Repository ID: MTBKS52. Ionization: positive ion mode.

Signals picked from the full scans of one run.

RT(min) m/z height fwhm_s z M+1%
17.66 469.924 3.4e1 11 - -
17.66 413.272 2.9e1 8 - -
17.66 537.913 2.6e1 7 - -
17.66 670.631 2.2e1 7 - -
17.66 750.756 1.5e1 4 - -
17.66 519.463 1.4e1 5 - -
17.66 841.813 1.3e1 5 - -
17.67 660.638 3.2e1 5 - -
17.67 718.729 2.8e1 3 - -
17.67 523.519 2.1e1 4 - -
17.67 702.573 1.4e1 4 - -
17.67 257.138 1.2e1 7 - -
17.67 102.094 1.1e1 3 - -
17.67 672.644 2.7e1 3 - -
17.67 586.527 2.2e1 8 - -
17.68 536.513 3.1e1 4 - -
17.68 644.618 3.0e1 4 - -
17.68 294.940 1.2e1 3 - -
17.69 554.558 3.4e1 8 - -
17.69 657.609 2.0e1 8 - -
17.69 559.499 1.9e1 5 - -
17.69 543.444 1.4e1 4 - -
17.69 748.760 1.1e1 6 - -
17.70 521.472 2.4e1 9 - -
17.70 517.441 1.8e1 3 - -
17.70 408.369 9.3e0 4 - -
17.71 617.567 2.7e1 3 - -
17.71 535.488 2.3e1 7 - -
17.71 641.571 2.2e1 4 - -
17.71 530.835 1.7e1 3 - -
17.71 518.466 1.4e1 5 - -
17.72 603.557 3.5e1 5 - -
17.72 522.495 3.2e1 4 - -
17.72 621.619 2.9e1 10 - -
17.72 326.883 2.1e1 7 - -
17.72 784.747 1.4e1 2 - -
17.72 602.553 3.7e1 8 - -
17.72 577.538 3.1e1 10 - -
17.72 704.701 2.8e1 4 - -
17.72 524.516 2.7e1 8 - -
17.72 628.578 2.5e1 6 - -
17.72 561.508 2.3e1 7 - -
17.72 512.511 2.2e1 9 - -
17.72 680.704 2.1e1 5 - -
17.72 250.180 1.5e1 4 - -
17.73 630.591 3.2e1 8 - -
17.73 658.630 3.1e1 5 - -
17.73 686.657 2.5e1 6 - -
17.73 532.493 1.9e1 4 - -
17.73 569.584 1.8e1 3 - -
17.73 712.670 1.6e1 5 - -
17.73 147.939 1.6e1 6 - -
17.74 562.532 3.4e1 3 - -
17.74 526.530 3.3e1 6 - -
17.74 362.932 2.7e1 3 - -
17.75 549.511 2.8e1 6 - -
17.75 215.131 2.0e1 5 - -
17.75 528.447 9.1e0 4 - -
17.76 603.550 3.1e1 4 - -
17.76 635.611 2.8e1 6 - -
17.76 523.486 1.7e1 4 - -
17.76 714.706 1.7e1 4 - -
17.77 217.107 2.7e1 4 - -
17.77 599.523 2.7e1 4 - -
17.80 637.646 2.8e1 6 - -
17.81 446.796 3.2e1 2 - -
17.83 359.809 3.0e1 4 - -
17.83 276.872 2.3e1 3 - -
17.83 538.706 1.9e1 3 - -
17.85 139.467 1.7e1 4 - -
17.86 508.713 2.6e1 3 - -
17.86 108.962 1.9e1 5 - -
17.87 280.915 1.7e1 3 - -
17.87 459.731 1.5e1 4 - -
17.88 286.881 3.5e1 4 - -
17.88 212.883 2.3e1 3 - -
17.88 214.891 2.1e1 3 - -
17.89 348.788 2.1e1 3 - -
17.89 201.977 2.6e1 4 - -
17.89 291.862 1.5e1 4 - -
17.89 382.778 9.7e0 8 - -
17.90 160.960 2.5e1 4 - -
17.91 262.860 2.7e1 6 - -
17.91 273.895 1.8e1 8 - -
17.92 115.971 3.1e1 5 - -
17.92 158.000 1.9e1 5 - -
17.92 152.995 1.7e1 3 - -
17.93 109.023 2.1e1 10 - -
17.94 144.985 3.6e1 6 - -
17.94 105.960 8.1e0 5 - -
17.94 213.890 2.5e1 4 - -
17.94 358.824 2.1e1 3 - -
17.94 136.463 1.6e1 6 - -
17.95 140.958 3.4e1 6 - -
17.95 454.787 2.1e1 3 - -
17.95 131.932 2.0e1 6 - -
17.95 127.457 1.9e1 4 - -
17.95 163.990 1.4e1 5 - -
17.96 100.512 2.3e1 7 - -
17.96 158.006 2.0e1 4 - -
17.96 108.967 1.5e1 3 - -
17.97 494.815 3.5e1 6 - -
17.97 153.960 1.9e1 4 - -
17.98 126.964 3.1e1 9 - -
17.98 183.987 3.0e1 7 - -
17.98 140.996 2.4e1 6 - -
17.99 525.721 2.1e1 6 - -
17.99 493.777 6.1e0 4 - -
17.99 755.575 5.1e0 6 - -
18.00 137.986 1.6e1 4 - -
18.00 124.960 1.1e1 4 - -
18.00 434.712 9.1e0 6 - -
18.01 256.892 3.6e1 4 - -
18.01 509.721 3.0e1 5 - -
18.01 406.797 2.2e1 6 - -
18.01 435.726 1.2e1 3 - -
18.02 145.937 3.8e1 4 - -
18.02 184.980 3.4e1 3 - -
18.02 361.797 1.9e1 6 - -
18.02 271.886 1.4e1 4 - -
18.02 100.012 7.1e0 6 - -
18.03 480.714 3.8e1 16 - -
18.03 138.996 2.0e1 8 - -
18.03 148.471 1.4e1 3 - -
18.03 151.949 1.2e1 4 - -
18.03 671.635 7.1e0 4 - -
18.04 318.794 3.4e1 6 - -
18.04 136.465 1.4e1 4 - -
18.04 365.792 1.2e1 3 - -
18.04 186.423 1.2e1 4 - -
18.04 359.804 1.2e1 5 - -
18.05 597.644 2.4e1 8 1 33
18.05 125.469 1.3e1 7 - -
18.05 153.950 1.2e1 4 - -
18.05 112.523 5.1e0 7 - -
18.05 117.936 2.7e1 17 - -
18.05 554.720 8.1e0 5 - -
18.05 143.040 6.1e0 4 - -
18.06 105.959 8.1e0 3 - -
18.06 161.973 7.1e0 6 - -
18.08 414.747 8.3e0 4 - -
18.08 338.812 6.3e0 5 - -
18.09 136.460 1.4e1 10 - -
18.09 236.943 7.1e0 5 - -
18.10 270.885 1.7e1 4 - -
18.10 525.723 1.4e1 5 - -
18.10 264.878 1.2e1 5 - -
18.10 509.725 2.6e1 8 - -
18.10 160.967 1.0e1 5 - -
18.11 131.974 2.0e1 7 - -
18.11 394.776 3.0e0 4 - -
18.12 147.972 2.2e1 4 - -
18.12 285.900 2.2e1 9 - -
18.12 334.809 9.1e0 5 - -
18.12 111.521 6.1e0 5 - -
18.12 328.888 4.1e0 7 - -
18.13 184.985 2.1e1 5 - -
18.13 334.880 1.6e1 5 - -
18.13 597.628 1.6e1 6 - -
18.13 158.003 1.4e1 5 - -
18.14 115.966 3.6e1 9 - -
18.14 512.822 1.8e1 5 - -
18.14 486.706 5.1e0 5 - -
18.14 165.457 3.0e0 5 - -
18.15 169.977 2.2e1 10 - -
18.16 303.883 3.4e1 4 - -
18.16 100.509 2.0e1 12 - -
18.16 155.989 1.2e1 7 - -
18.16 127.460 7.1e0 4 - -
18.16 113.861 4.1e0 5 - -
18.16 285.894 1.8e1 4 - -
18.17 597.645 1.4e1 4 - -
18.17 183.990 1.2e1 9 - -
18.17 238.365 1.0e1 3 - -
18.18 149.954 2.1e1 6 - -
18.18 291.867 1.7e1 4 - -
18.18 163.941 8.1e0 8 - -
18.19 125.973 1.2e1 5 - -
18.19 100.012 5.1e0 8 - -
18.20 185.917 1.1e1 6 - -
18.20 334.799 6.5e0 3 - -
18.21 105.965 8.8e0 6 - -
18.21 244.870 2.2e1 6 - -
18.21 293.861 1.0e1 4 - -
18.21 236.933 7.1e0 3 - -
18.22 109.021 8.1e0 3 - -
18.22 153.954 5.1e0 4 - -
18.22 143.300 3.0e0 3 - -
18.22 568.636 3.0e0 6 - -
18.23 361.790 1.2e1 5 - -
18.24 115.970 2.9e1 9 - -
18.24 108.963 8.1e0 4 - -
18.24 365.809 7.1e0 4 - -
18.24 152.988 5.9e0 5 - -
18.24 101.976 3.0e0 2 - -
18.25 193.925 1.6e1 4 - -
18.25 107.958 6.1e0 5 - -
18.26 247.865 1.4e1 5 - -
18.26 316.797 6.1e0 5 - -
18.27 112.962 2.0e1 6 - -
18.27 626.633 4.1e0 6 - -
18.27 156.970 1.6e1 4 - -
18.27 512.820 1.3e1 6 - -
18.27 270.891 1.1e1 5 - -
18.27 124.953 4.1e0 4 - -
18.27 149.026 4.1e0 3 - -
18.28 408.790 3.6e1 15 - -
18.28 305.893 1.9e1 5 - -
18.29 102.019 6.1e0 6 - -
18.29 146.982 4.9e0 4 - -
18.30 141.903 6.1e0 5 - -
18.30 107.950 5.1e0 5 - -
18.30 321.895 3.0e0 3 - -
18.30 141.869 2.0e0 4 - -
18.31 193.922 1.6e1 5 - -
18.31 320.789 3.0e0 3 - -
18.32 165.448 6.7e0 4 - -
18.32 560.658 2.0e0 4 - -
18.32 112.957 1.7e1 7 - -
18.32 100.508 1.2e1 6 - -
18.32 412.770 7.1e0 4 - -
18.32 102.011 5.1e0 8 - -
18.33 109.966 3.0e0 3 - -
18.35 481.734 8.1e0 2 - -
18.35 124.958 7.4e0 4 - -
18.35 127.968 6.1e0 8 - -
18.36 259.886 1.9e1 4 - -
18.37 146.943 1.2e1 4 - -
18.38 131.930 7.1e0 6 - -
18.38 142.726 5.7e0 4 - -
18.39 114.964 2.9e1 6 - -
18.39 263.869 2.5e1 4 - -
18.39 126.971 8.1e0 9 - -
18.39 364.791 7.1e0 3 - -
18.39 467.848 4.1e0 6 - -
18.40 176.979 5.1e0 5 - -
18.41 304.898 1.7e1 4 - -
18.41 480.720 8.1e0 5 - -
18.41 261.868 7.1e0 5 - -
18.42 241.889 1.6e1 11 - -
18.42 158.010 7.1e0 4 - -
18.43 117.936 2.9e1 11 - -
18.43 137.966 9.1e0 8 - -
18.43 159.968 4.0e1 3 - -
18.43 108.960 7.1e0 3 - -
18.44 100.508 6.9e0 5 - -
18.46 149.955 1.0e1 3 - -
18.47 140.959 1.2e1 6 - -
18.48 194.923 2.0e0 4 - -
18.49 238.938 5.1e0 5 - -
18.49 513.816 4.1e0 3 - -
18.49 109.955 3.0e0 5 - -
18.49 114.969 2.9e1 13 - -
18.49 470.799 9.1e0 4 - -
18.49 102.014 8.1e0 4 - -
18.49 218.875 7.5e0 2 - -
18.49 187.964 6.1e0 4 - -
18.49 131.933 5.1e0 4 - -
18.49 235.864 5.1e0 6 - -
18.50 259.883 1.2e1 5 - -
18.51 246.867 3.8e1 6 - -
18.51 114.076 6.5e0 6 - -
18.52 159.969 3.1e1 4 - -
18.52 107.964 7.1e0 4 - -
18.53 408.794 2.6e1 5 - -
18.53 111.969 1.7e1 4 - -
18.54 138.969 5.1e0 6 - -
18.54 477.756 3.0e0 3 - -
18.57 151.958 4.1e0 5 - -
18.57 299.082 3.0e0 5 - -
18.60 107.947 2.0e1 4 - -
18.60 111.973 1.7e1 4 - -
18.60 101.941 3.0e0 6 - -
18.61 116.950 5.3e0 5 - -
18.61 239.881 3.0e0 6 - -
18.62 481.754 3.0e0 6 - -
18.63 160.978 4.1e0 5 - -
18.65 408.796 2.1e1 7 - -
18.65 365.772 2.0e0 6 - -
18.65 182.975 2.3e1 3 - -
18.65 144.943 4.1e0 4 - -
18.65 128.034 3.0e0 4 - -
18.67 154.965 1.3e1 8 - -
18.67 153.958 4.1e0 4 - -
18.68 105.965 6.1e0 5 - -
18.69 100.930 1.7e1 9 - -
18.69 106.995 4.1e0 5 - -
18.70 135.947 2.3e1 12 - -
18.70 163.100 6.1e0 5 - -
18.71 153.950 3.7e0 2 - -
18.71 125.960 3.0e0 4 - -
18.71 159.968 2.3e1 8 - -
18.72 126.987 2.0e0 4 - -
18.74 163.940 1.5e1 5 - -
18.74 410.782 4.1e0 3 - -
18.74 108.961 3.0e0 4 - -
18.76 459.765 3.0e0 5 - -
18.76 154.971 1.4e1 6 - -
18.76 126.953 6.1e0 5 - -
18.76 480.700 2.0e0 3 - -
18.78 258.885 3.0e1 7 - -
18.78 111.975 1.1e1 4 - -
18.78 133.948 3.0e0 5 - -
18.79 184.978 9.3e0 3 - -
18.80 112.962 1.8e1 4 - -
18.80 114.080 3.0e0 2 - -
18.80 201.023 2.0e0 4 - -
18.82 235.869 1.0e1 8 - -
18.82 125.964 4.1e0 4 - -
18.82 107.953 2.3e1 8 - -
18.83 114.973 9.8e0 4 - -
18.84 408.790 1.6e1 5 - -
18.87 182.977 1.8e1 3 - -
18.87 143.960 3.2e1 6 - -
18.87 146.943 2.1e1 4 - -
18.88 135.945 2.9e1 6 - -
18.88 258.889 2.4e1 7 - -
18.88 111.976 5.8e0 7 - -
18.88 149.958 4.5e0 4 - -
18.89 105.933 2.1e0 9 - -
18.90 115.961 5.1e0 4 - -
18.90 119.945 4.8e0 3 - -
18.91 263.864 1.8e1 4 - -
18.92 142.961 2.8e1 12 - -
18.93 107.951 1.5e1 8 - -
18.93 139.021 4.1e0 3 - -
18.93 303.880 8.1e0 6 - -
18.93 151.950 2.0e0 4 - -
18.94 143.960 3.4e1 14 - -
18.96 114.968 1.2e1 6 - -
18.97 115.974 6.1e0 3 - -
19.00 135.947 3.4e1 6 - -
19.02 184.983 1.0e1 4 - -
19.04 259.916 2.0e0 5 - -
19.05 304.883 5.7e0 3 - -
19.05 151.949 3.0e0 4 - -
19.05 157.020 3.0e0 4 - -
19.06 107.949 1.6e1 9 - -
19.06 129.031 5.1e0 3 - -
19.07 258.887 2.0e1 4 - -
19.09 470.810 5.1e0 4 - -
19.09 114.077 4.9e0 7 - -
19.09 135.946 3.4e1 4 - -
19.09 100.936 1.6e1 3 - -
19.13 163.943 1.9e1 6 - -
19.13 453.754 6.1e0 3 - -
19.13 101.965 5.1e0 5 - -
19.13 111.027 3.0e0 5 - -
19.14 156.966 7.1e0 6 - -
19.14 106.995 6.1e0 7 - -
19.15 146.940 1.7e1 4 - -
19.15 303.889 8.9e0 4 - -
19.16 241.879 1.2e1 6 - -
19.16 262.860 1.0e1 6 - -
19.16 115.927 3.0e0 3 - -
19.17 291.859 4.1e0 4 - -
19.18 135.948 2.6e1 5 - -
19.18 142.964 2.0e1 7 - -
19.18 139.963 1.9e1 5 - -
19.18 223.061 4.1e0 5 - -
19.20 137.958 3.0e0 6 - -
19.20 408.805 8.1e0 4 - -
19.20 126.957 8.1e0 5 - -
19.21 146.935 1.5e1 5 - -
19.21 159.968 1.1e1 3 - -
19.21 236.932 3.0e0 2 - -
19.22 101.961 4.1e0 4 - -
19.24 149.957 5.1e0 3 - -
19.25 115.970 5.1e0 3 - -
19.26 163.949 1.7e1 4 - -
19.27 146.938 1.6e1 3 1 19
19.27 134.985 2.0e0 6 - -
19.28 114.077 5.1e0 4 - -
19.30 195.918 1.1e1 6 - -
19.30 408.781 1.0e1 6 - -
19.30 141.005 7.1e0 4 - -
19.32 107.951 1.8e1 4 - -
19.32 263.868 1.3e1 5 - -
19.32 139.966 1.2e1 5 - -
19.32 144.952 3.0e0 5 - -
19.32 233.873 3.0e0 5 - -
19.34 101.965 5.1e0 3 - -
19.34 102.098 2.0e0 8 - -
19.37 145.931 3.9e1 13 - -
19.37 186.958 3.1e1 5 - -
19.37 140.958 1.1e1 4 - -
19.37 163.940 1.5e1 6 - -
19.38 135.946 3.2e1 7 - -
19.38 281.052 6.1e0 5 - -
19.39 146.938 1.7e1 5 - -
19.40 107.949 1.7e1 6 - -
19.40 106.992 5.3e0 6 - -
19.43 112.961 6.1e0 4 - -
19.43 101.965 5.1e0 5 - -
19.45 131.926 6.1e0 4 - -
19.46 153.941 3.0e0 3 - -
